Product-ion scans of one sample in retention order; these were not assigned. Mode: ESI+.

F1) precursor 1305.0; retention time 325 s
mz;Height
451.0;4
561.0;5
593.0;4
622.0;7
623.0;4
681.9;6
683.9;24
685.9;15
686.0;4
702.0;100
702.1;5
703.0;14
704.0;42
705.0;12
712.0;18
714.0;7
869.1;5
1305.0;10

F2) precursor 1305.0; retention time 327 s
mz;Height
434.6;4
582.1;3
622.0;4
682.0;4
683.9;20
684.9;4
685.9;4
702.0;100
703.0;28
704.0;43
704.0;5
704.1;3
705.0;5
712.0;22
712.9;4
714.0;7
805.9;3
1305.0;11

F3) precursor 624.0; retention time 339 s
mz;Height
332.0;2
394.0;3
414.0;3
416.0;2
456.0;3
476.0;3
478.0;5
540.0;12
558.0;4
622.0;100
624.0;2

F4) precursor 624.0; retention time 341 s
mz;Height
394.0;2
414.0;2
416.0;2
456.0;3
476.0;3
478.0;5
540.0;12
558.0;4
622.0;100
624.0;2

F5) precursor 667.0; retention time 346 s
mz;Height
108.1;7
110.1;6
141.0;5
152.1;5
159.0;5
225.1;5
255.9;6
323.1;6
363.2;5
467.7;6
478.0;11
498.9;6
520.0;10
540.0;9
602.0;7
622.0;100
623.0;16
625.7;5

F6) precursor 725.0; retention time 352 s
mz;Height
160.1;12
452.4;12
515.3;12
582.0;12
582.1;18
614.8;12
637.9;15
663.9;12
681.9;24
684.0;11
685.9;17
686.1;12
702.0;100
703.0;23
704.0;46
704.9;16
712.0;19
713.9;13

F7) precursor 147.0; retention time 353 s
mz;Height
47.7;10
64.9;10
68.4;8
72.1;11
90.9;7
104.0;29
106.0;47
106.0;8
107.3;7
119.0;8
121.9;8
122.0;100
123.0;19
123.9;10
124.0;73
132.0;100
134.0;50
135.0;9

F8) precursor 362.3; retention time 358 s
mz;Height
121.3;8
149.0;8
188.7;7
191.0;7
192.0;7
204.9;7
212.2;7
215.0;9
218.9;7
241.1;7
256.3;100
257.3;15
266.8;7
289.5;7
300.3;11
344.3;26
362.1;9
362.3;39

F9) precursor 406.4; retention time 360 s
mz;Height
74.5;7
79.1;7
123.0;6
133.0;9
140.0;6
212.2;11
255.5;7
256.3;100
257.3;13
301.3;9
306.0;6
311.9;7
333.9;6
378.5;7
388.3;10
389.3;10
390.1;6
406.4;30

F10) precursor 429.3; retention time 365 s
mz;Height
173.0;14
199.1;13
203.9;14
225.8;13
238.2;12
240.1;16
262.4;18
305.8;15
308.2;14
317.4;13
345.2;14
346.8;15
349.8;12
370.3;15
387.7;14
405.7;15
427.3;13
429.3;100

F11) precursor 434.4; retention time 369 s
mz;Height
116.0;19
126.1;13
142.0;13
142.6;16
198.1;15
209.2;13
217.1;13
234.9;12
240.2;15
279.1;12
284.3;100
285.3;39
314.9;13
406.1;14
417.4;15
432.3;14
432.8;13
434.4;51

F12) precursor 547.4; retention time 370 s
mz;Height
119.5;9
133.1;11
151.1;11
166.6;9
172.9;9
199.9;10
236.6;10
285.3;9
309.6;10
349.8;12
373.0;12
378.7;10
380.1;9
391.2;10
462.2;9
544.4;14
545.4;16
547.4;100

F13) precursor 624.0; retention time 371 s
mz;Height
332.0;2
394.0;3
416.0;2
456.0;4
476.0;3
478.0;5
540.0;14
558.0;5
622.0;100
624.0;2

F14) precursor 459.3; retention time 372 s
mz;Height
60.9;7
205.1;7
228.0;8
241.9;11
242.1;9
243.8;7
250.0;9
259.8;8
268.3;11
293.2;7
303.9;7
312.3;7
416.0;7
424.2;8
449.8;7
456.3;16
457.3;21
459.3;100

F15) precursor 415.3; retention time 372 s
mz;Height
49.8;7
111.6;7
124.0;7
133.9;8
223.8;7
253.8;7
268.9;7
290.8;6
298.5;7
312.3;14
313.2;7
314.3;7
315.2;7
350.8;7
368.8;7
392.8;7
413.3;15
415.3;100

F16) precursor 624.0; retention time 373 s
mz;Height
332.0;2
394.0;4
414.0;2
416.0;2
456.0;4
476.0;4
478.0;5
540.0;14
541.0;2
558.0;4
622.0;100
624.0;3

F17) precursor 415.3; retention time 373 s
mz;Height
74.4;7
131.9;8
170.0;7
209.0;7
221.9;7
268.3;11
268.3;8
302.8;7
312.3;16
329.0;7
351.0;7
352.9;7
366.1;8
404.7;7
412.3;10
413.3;30
415.3;100
415.4;10

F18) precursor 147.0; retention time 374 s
mz;Height
64.9;6
72.0;7
73.6;8
90.9;6
99.7;8
104.0;62
105.2;6
106.0;27
106.1;6
107.0;7
107.8;7
122.0;95
123.0;16
124.0;94
132.0;100
134.0;66
135.0;14
135.7;7

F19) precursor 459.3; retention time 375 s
mz;Height
164.1;5
181.2;5
278.0;4
289.9;4
301.1;4
312.3;8
312.3;6
313.9;5
327.8;5
337.1;5
394.7;4
400.4;6
410.7;8
444.4;6
456.3;25
457.3;21
457.4;5
459.3;100

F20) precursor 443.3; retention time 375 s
mz;Height
117.0;7
139.0;7
186.1;8
205.0;7
217.2;8
228.1;10
233.1;8
240.3;8
287.1;9
295.1;7
296.3;9
362.3;8
394.8;10
399.7;8
440.3;8
441.4;10
443.3;100
443.4;9

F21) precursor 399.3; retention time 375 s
mz;Height
116.0;43
118.0;21
120.0;14
132.0;14
134.0;16
160.0;13
172.1;22
180.0;16
208.6;10
228.0;11
233.1;14
271.9;10
330.0;16
333.9;11
340.4;12
379.3;12
394.0;11
399.3;100

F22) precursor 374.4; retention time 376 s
mz;Height
57.8;6
102.1;10
167.9;6
252.0;7
252.4;6
267.5;7
268.3;11
268.3;33
269.3;12
276.8;6
282.3;7
312.3;90
313.3;26
356.3;15
371.3;7
372.3;14
374.3;7
374.4;100

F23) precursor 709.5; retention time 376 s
mz;Height
124.1;4
133.1;4
137.1;5
169.5;5
222.1;4
228.2;4
262.5;4
279.9;4
283.2;4
333.1;4
386.1;4
417.0;4
688.5;4
707.2;4
707.5;6
709.1;4
709.5;100
709.6;6

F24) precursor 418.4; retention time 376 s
mz;Height
102.1;8
139.0;6
148.2;6
218.9;6
227.0;6
268.3;12
268.3;9
269.3;7
312.3;100
313.3;33
313.4;7
326.0;6
356.4;8
400.4;7
415.3;8
416.3;20
418.4;99
418.5;6

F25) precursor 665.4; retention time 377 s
mz;Height
124.1;5
133.1;8
166.1;4
175.1;4
199.1;5
210.1;5
223.2;8
301.2;5
394.0;5
511.1;5
563.4;4
622.0;52
623.0;10
662.5;6
663.5;13
663.8;4
665.4;7
665.4;100

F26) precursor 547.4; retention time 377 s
mz;Height
133.1;5
140.0;4
182.8;4
241.1;4
250.9;4
312.3;12
313.3;6
318.5;5
377.7;4
393.7;5
400.4;4
430.7;7
494.0;6
532.4;5
544.4;19
544.6;5
545.4;15
547.4;100

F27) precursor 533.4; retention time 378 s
mz;Height
68.4;2
141.2;2
146.1;2
186.9;2
197.1;2
240.2;2
258.8;2
298.3;3
320.4;3
332.8;2
425.3;2
430.1;3
430.4;4
463.0;2
486.1;2
530.4;3
531.4;12
533.4;100

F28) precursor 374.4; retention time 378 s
mz;Height
68.4;12
126.0;11
132.1;11
143.0;12
151.0;11
198.0;12
200.9;11
268.3;14
268.3;85
269.3;11
306.3;13
312.3;93
313.3;21
314.3;11
363.5;15
372.3;28
374.3;14
374.4;100

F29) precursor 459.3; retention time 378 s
mz;Height
133.1;4
139.6;3
143.7;3
175.4;4
178.1;4
217.1;4
219.0;3
268.3;6
268.3;4
312.3;12
341.3;5
356.2;4
356.7;3
377.1;3
444.4;5
456.3;38
457.3;39
459.3;100

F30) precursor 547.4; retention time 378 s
mz;Height
102.1;5
144.1;4
163.1;5
165.1;4
190.3;5
228.1;5
232.5;4
268.3;6
284.1;6
291.8;5
347.2;4
419.1;5
527.0;4
544.4;54
545.3;7
545.4;30
545.8;6
547.4;100

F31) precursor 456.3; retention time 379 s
mz;Height
127.1;2
133.1;2
155.2;1
170.9;1
181.6;1
205.0;2
207.0;1
217.1;3
227.0;2
248.9;1
272.1;2
314.9;2
335.8;2
343.2;1
353.7;1
397.8;2
454.3;2
456.3;100

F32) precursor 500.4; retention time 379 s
mz;Height
133.1;5
170.9;4
187.5;4
203.6;3
221.1;5
261.1;4
316.2;3
327.8;3
336.3;4
397.2;3
403.4;4
417.0;4
423.3;3
460.2;3
498.4;9
498.8;3
500.0;4
500.4;100

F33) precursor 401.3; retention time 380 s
mz;Height
116.0;20
118.0;25
127.0;8
132.0;8
160.0;9
165.0;6
229.9;7
247.9;9
254.2;8
283.3;6
296.3;7
312.0;6
332.0;6
338.3;9
340.4;18
374.0;6
399.3;70
401.3;100

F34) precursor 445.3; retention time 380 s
mz;Height
82.9;7
162.0;7
201.1;8
215.0;7
254.2;7
277.1;27
296.3;7
322.1;7
339.3;10
340.4;25
342.3;7
351.8;6
359.8;7
384.4;7
385.3;7
420.5;7
443.3;100
445.3;82

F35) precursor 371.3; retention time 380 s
mz;Height
93.1;5
108.0;6
122.0;5
174.0;6
175.0;8
199.0;5
216.0;6
247.1;5
252.1;6
268.3;11
268.3;7
283.3;7
283.9;5
368.3;14
369.2;6
369.3;34
369.4;6
371.3;100

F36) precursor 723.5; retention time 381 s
mz;Height
67.7;1
133.1;2
145.1;1
146.1;1
177.1;1
188.1;2
243.2;2
250.4;1
259.2;1
381.8;2
486.7;1
588.2;1
720.5;4
721.0;4
721.5;6
721.9;2
723.5;100
723.6;2

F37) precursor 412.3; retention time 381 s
mz;Height
116.0;8
140.0;8
147.0;11
163.0;8
175.0;8
176.0;9
188.0;9
201.1;9
202.2;8
208.8;9
228.1;17
279.0;9
285.1;9
316.0;10
385.4;8
388.8;8
412.3;100
412.4;11

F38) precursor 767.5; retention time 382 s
mz;Height
73.2;15
117.1;23
133.1;14
146.1;14
177.1;14
189.2;19
213.1;14
231.1;15
272.2;14
340.6;15
635.4;17
701.9;16
743.9;16
745.5;18
764.5;15
765.0;18
765.5;27
767.5;100

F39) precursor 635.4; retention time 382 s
mz;Height
103.0;1
133.1;2
134.1;1
210.1;1
235.2;1
253.0;1
317.1;1
323.7;1
369.1;1
416.2;2
434.2;1
606.8;1
633.4;4
633.8;2
635.4;100
635.5;3
635.6;2
635.7;1

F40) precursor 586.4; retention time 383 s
mz;Height
45.1;12
91.1;12
133.1;100
153.1;12
157.1;17
161.0;12
177.1;59
178.1;12
191.1;12
221.1;20
282.0;13
306.2;14
431.3;16
583.3;15
583.4;27
584.4;46
584.9;12
586.4;51

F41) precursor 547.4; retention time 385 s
mz;Height
93.3;3
117.1;5
166.1;3
198.8;4
219.2;3
233.1;3
268.3;3
281.2;3
315.2;3
329.8;3
360.2;4
407.5;4
411.2;3
470.3;3
488.0;3
539.4;3
545.4;25
547.4;100

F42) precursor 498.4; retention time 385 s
mz;Height
59.6;23
133.1;54
142.2;24
155.2;28
175.0;22
209.2;27
210.0;24
283.2;29
285.2;27
316.2;40
348.8;21
412.7;22
432.7;26
495.2;22
495.3;79
496.3;58
498.3;25
498.4;100

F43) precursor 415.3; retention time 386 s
mz;Height
95.4;1
106.6;1
142.6;1
153.0;1
154.0;1
188.1;1
228.1;6
229.1;1
231.1;2
268.3;4
268.3;1
271.7;1
332.1;1
354.3;2
413.3;11
413.4;1
415.2;2
415.3;100

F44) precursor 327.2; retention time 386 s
mz;Height
46.3;8
88.2;9
97.1;8
101.0;8
109.0;10
142.0;8
166.1;8
192.9;12
199.6;9
210.9;12
215.9;12
220.9;8
233.9;10
236.9;10
245.9;14
261.9;12
302.3;11
327.2;100

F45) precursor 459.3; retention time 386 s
mz;Height
99.6;4
103.7;5
155.1;5
162.0;5
218.9;5
265.1;5
268.3;6
268.3;7
272.1;20
275.9;5
293.1;5
355.3;7
374.3;5
456.3;7
457.3;63
459.2;7
459.3;100
459.4;5

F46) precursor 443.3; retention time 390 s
mz;Height
105.1;1
149.0;1
172.0;1
187.0;1
228.1;2
261.1;2
277.1;5
285.1;1
296.3;2
296.3;1
308.1;1
337.4;1
340.3;2
345.2;1
436.7;1
440.3;11
441.3;11
443.3;100

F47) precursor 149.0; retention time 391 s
mz;Height
50.1;9
62.0;7
69.3;7
83.0;5
98.1;6
106.0;55
106.5;7
107.0;7
115.0;5
121.0;8
122.0;9
124.0;100
125.0;8
131.0;4
133.0;7
134.0;69
135.0;14
136.5;4

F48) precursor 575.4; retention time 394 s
mz;Height
117.1;4
133.6;3
144.1;3
166.1;5
177.1;5
210.1;3
296.3;5
317.2;3
340.3;3
538.4;4
572.3;5
572.4;3
572.7;3
572.8;9
573.3;7
573.4;26
575.4;100
575.7;5

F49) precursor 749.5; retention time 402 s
mz;Height
117.1;2
133.1;7
141.2;2
166.1;2
175.1;2
177.1;5
199.2;2
233.2;2
235.1;2
257.2;2
301.2;2
445.3;2
746.1;4
746.5;4
746.5;3
746.8;2
747.5;5
749.5;100

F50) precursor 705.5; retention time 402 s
mz;Height
102.1;1
117.1;1
133.1;1
146.1;1
147.1;1
175.1;1
177.1;1
199.1;1
206.2;1
233.2;1
296.3;1
702.5;1
703.4;1
703.5;2
703.9;2
705.5;100
705.6;2
705.7;1

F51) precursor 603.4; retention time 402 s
mz;Height
117.1;3
141.2;4
144.1;4
177.1;7
183.1;4
207.0;3
221.1;4
221.2;3
239.1;5
243.2;3
271.1;3
325.3;4
431.2;3
601.4;4
601.4;9
601.7;8
603.4;100
603.5;4

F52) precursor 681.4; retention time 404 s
mz;Height
102.1;1
124.1;1
133.1;3
144.1;1
177.1;3
331.2;1
352.2;1
389.2;1
447.3;1
678.4;4
678.7;1
678.9;3
679.4;6
679.5;2
679.7;6
679.9;2
681.4;100
681.6;1

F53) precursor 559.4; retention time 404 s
mz;Height
117.1;3
131.1;3
133.1;4
141.2;3
175.1;3
198.1;2
207.0;2
211.1;3
221.1;3
316.2;6
317.2;3
324.3;3
331.2;3
333.2;3
557.4;7
557.5;3
557.7;3
559.4;100

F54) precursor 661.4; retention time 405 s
mz;Height
102.1;2
117.1;4
124.1;2
133.1;4
141.2;3
166.1;2
177.1;4
250.2;2
272.2;2
309.3;1
551.3;2
658.4;2
658.7;2
659.1;2
659.4;2
659.5;3
659.7;2
661.4;100

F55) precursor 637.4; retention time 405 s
mz;Height
133.1;4
144.1;3
151.1;2
177.1;5
191.1;3
201.1;2
209.1;2
283.2;3
311.3;2
375.2;2
563.3;2
634.4;5
634.5;2
634.7;2
634.9;6
635.4;11
635.7;8
637.4;100

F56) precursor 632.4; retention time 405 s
mz;Height
102.1;12
133.1;18
141.2;10
166.1;13
166.6;10
171.2;9
177.1;30
188.1;10
193.1;11
212.1;9
221.1;10
243.1;12
505.3;9
621.4;10
629.4;14
630.4;10
632.4;100
632.6;10

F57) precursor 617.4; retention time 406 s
mz;Height
126.0;1
133.1;3
177.1;3
199.2;1
313.2;1
414.0;1
431.2;1
456.0;1
476.0;1
478.0;1
540.0;5
558.0;1
563.3;2
614.5;1
615.4;2
615.4;1
617.3;1
617.4;100

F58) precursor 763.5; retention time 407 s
mz;Height
117.1;2
133.1;2
141.2;2
171.2;1
175.1;3
177.1;3
199.1;1
199.2;2
217.1;1
221.1;2
243.2;1
331.2;1
681.4;1
760.5;1
761.5;3
763.1;1
763.5;100
763.7;1

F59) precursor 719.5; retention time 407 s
mz;Height
133.1;1
141.2;1
177.1;1
199.1;1
199.2;1
716.8;1
717.1;1
717.4;1
717.8;1
719.1;1
719.5;100

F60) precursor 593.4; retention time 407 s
mz;Height
117.1;3
133.1;6
146.1;6
148.0;4
191.1;3
202.1;4
213.2;4
233.2;5
239.1;4
333.2;3
569.3;3
590.0;3
590.4;14
590.9;31
591.4;18
591.7;8
591.9;6
593.4;100

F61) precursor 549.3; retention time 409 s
mz;Height
91.0;3
103.1;3
133.1;6
177.0;2
177.1;3
241.2;3
243.8;3
257.2;3
297.2;3
298.3;4
331.2;2
489.4;2
546.3;7
546.4;7
546.8;7
547.3;10
549.3;100
549.4;6

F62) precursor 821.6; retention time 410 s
mz;Height
117.1;3
133.1;2
141.2;4
175.1;2
177.1;2
199.1;2
199.1;2
243.2;2
257.2;2
279.2;2
316.2;2
331.2;3
375.2;2
817.6;2
818.0;3
818.5;2
819.6;3
821.6;100

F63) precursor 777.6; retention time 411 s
mz;Height
117.1;2
125.1;1
133.1;3
141.2;1
177.1;3
221.2;1
242.1;1
251.2;1
254.2;1
257.3;1
307.1;1
345.3;1
375.2;1
505.4;1
774.1;1
774.9;1
775.6;1
777.6;100

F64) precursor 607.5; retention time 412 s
mz;Height
102.1;3
117.1;3
133.1;3
144.1;4
166.1;2
177.1;6
199.1;5
221.2;3
373.3;3
477.3;3
604.0;3
604.5;5
604.8;6
605.0;5
605.5;6
605.8;3
606.0;2
607.5;100

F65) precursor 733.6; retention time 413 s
mz;Height
117.1;1
133.1;2
134.1;1
141.2;2
144.1;1
155.1;1
177.1;2
199.1;1
279.2;1
301.2;1
317.2;1
323.3;1
389.3;1
417.3;1
679.5;1
730.9;1
731.9;1
733.6;100

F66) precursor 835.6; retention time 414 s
mz;Height
117.1;3
133.1;4
141.2;2
166.1;1
175.1;1
177.1;3
178.1;2
243.2;2
257.3;1
294.2;2
302.2;1
309.2;2
765.5;2
766.0;2
832.1;1
832.9;1
835.2;3
835.6;100

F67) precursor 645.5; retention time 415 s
mz;Height
117.1;1
133.1;2
141.2;1
144.1;1
151.1;1
166.1;1
177.1;2
387.2;1
447.3;1
563.4;1
621.4;1
642.9;1
643.2;1
643.4;2
643.8;1
645.4;5
645.5;100
645.8;2

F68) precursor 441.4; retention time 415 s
mz;Height
47.6;3
135.0;2
135.1;2
145.0;2
202.2;2
233.2;2
236.1;3
239.2;2
240.2;2
267.2;3
310.2;3
328.3;2
333.4;2
342.4;3
396.3;3
439.3;3
441.4;100
441.4;4

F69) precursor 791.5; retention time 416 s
mz;Height
117.1;1
133.1;2
141.1;2
144.1;1
166.1;1
168.1;1
177.1;2
215.2;1
228.1;1
243.1;1
303.1;1
331.2;1
787.9;2
788.4;1
788.9;1
791.5;100
791.6;1
791.7;2

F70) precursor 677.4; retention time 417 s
mz;Height
124.1;4
133.1;9
141.1;4
166.1;4
171.1;3
175.1;3
177.1;7
191.1;3
199.1;4
205.1;3
215.2;3
232.1;3
257.2;4
317.1;4
621.3;4
674.3;6
675.4;14
677.4;100

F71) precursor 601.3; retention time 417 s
mz;Height
117.1;1
133.1;2
151.1;1
166.1;1
177.1;2
188.1;1
221.1;1
389.2;1
401.2;1
598.3;1
601.0;1
601.3;3
601.3;100
601.6;1

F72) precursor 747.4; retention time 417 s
mz;Height
102.0;1
117.1;1
133.1;2
141.1;1
177.1;1
199.1;1
221.1;1
317.1;1
727.6;1
743.3;1
743.8;5
744.3;5
744.8;3
745.3;1
745.4;1
745.7;1
747.4;100
747.7;1

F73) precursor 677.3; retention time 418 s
mz;Height
133.1;7
141.1;3
144.0;5
151.1;2
168.1;3
177.1;9
199.1;3
199.2;3
221.1;3
250.1;3
331.1;4
387.2;3
389.2;3
621.3;3
674.3;3
675.3;18
677.3;100
677.6;5

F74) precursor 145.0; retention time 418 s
mz;Height
58.4;2
58.9;3
73.0;2
81.3;2
103.9;76
104.9;2
105.9;29
119.9;2
121.9;100
122.9;3
123.9;37
131.9;67
132.9;5
133.9;28

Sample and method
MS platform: maXis
Method: aqueous extract, maXis
Run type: blank
Dataset: Human dataset
MassIVE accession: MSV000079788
